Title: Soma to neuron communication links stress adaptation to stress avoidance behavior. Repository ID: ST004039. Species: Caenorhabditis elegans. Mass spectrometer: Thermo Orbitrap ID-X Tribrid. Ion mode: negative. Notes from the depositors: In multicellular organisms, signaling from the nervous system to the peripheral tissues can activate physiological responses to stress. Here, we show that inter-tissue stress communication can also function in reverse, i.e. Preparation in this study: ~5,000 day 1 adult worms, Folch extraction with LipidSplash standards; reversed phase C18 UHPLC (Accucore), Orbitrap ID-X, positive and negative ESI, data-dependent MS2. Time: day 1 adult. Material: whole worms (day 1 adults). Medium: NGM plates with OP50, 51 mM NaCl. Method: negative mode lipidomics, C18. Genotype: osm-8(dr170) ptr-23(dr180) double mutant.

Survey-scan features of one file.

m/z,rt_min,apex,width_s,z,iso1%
287.114,4.85,3.3e5,136,1,29
255.124,4.85,2.4e5,47,-,-
453.395,4.85,2.4e5,38,-,-
405.176,4.85,2.1e5,76,-,-
473.283,4.85,1.7e5,14,-,-
405.213,4.85,1.6e5,38,-,-
497.421,4.85,1.3e5,49,-,-
517.302,4.85,1.3e5,9,-,-
277.129,4.85,1.2e5,62,-,-
533.296,4.85,1.2e5,23,-,-
567.463,4.85,1.1e5,18,-,-
403.161,4.85,1.1e5,21,-,-
419.264,4.85,1.0e5,12,-,-
369.191,4.85,9.9e4,29,-,-
748.518,4.85,9.9e4,34,-,-
325.202,4.85,9.2e4,49,-,-
537.452,4.85,9.2e4,9,-,-
289.992,4.85,8.6e4,20,-,-
457.317,4.85,8.5e4,23,-,-
448.226,4.85,7.8e4,15,-,-
421.244,4.85,7.1e4,18,-,-
762.534,4.85,6.6e4,26,-,-
545.260,4.85,6.4e4,78,-,-
367.249,4.85,6.0e4,40,-,-
772.476,4.85,5.5e4,9,-,-
289.129,4.88,3.6e5,837,-,-
403.197,4.88,3.2e5,20,-,-
856.533,4.88,2.9e5,14,-,-
581.191,4.88,2.8e5,9,1,42
431.193,4.88,2.7e5,9,-,-
415.197,4.88,2.7e5,11,-,-
303.145,4.88,2.6e5,8,-,-
269.103,4.88,2.3e5,9,-,-
533.455,4.88,2.3e5,8,-,-
373.150,4.88,2.2e5,9,-,-
484.213,4.88,2.2e5,6,-,-
401.218,4.88,2.0e5,23,-,-
315.181,4.88,1.9e5,757,-,-
435.314,4.88,1.9e5,9,-,-
261.098,4.88,1.7e5,17,-,-
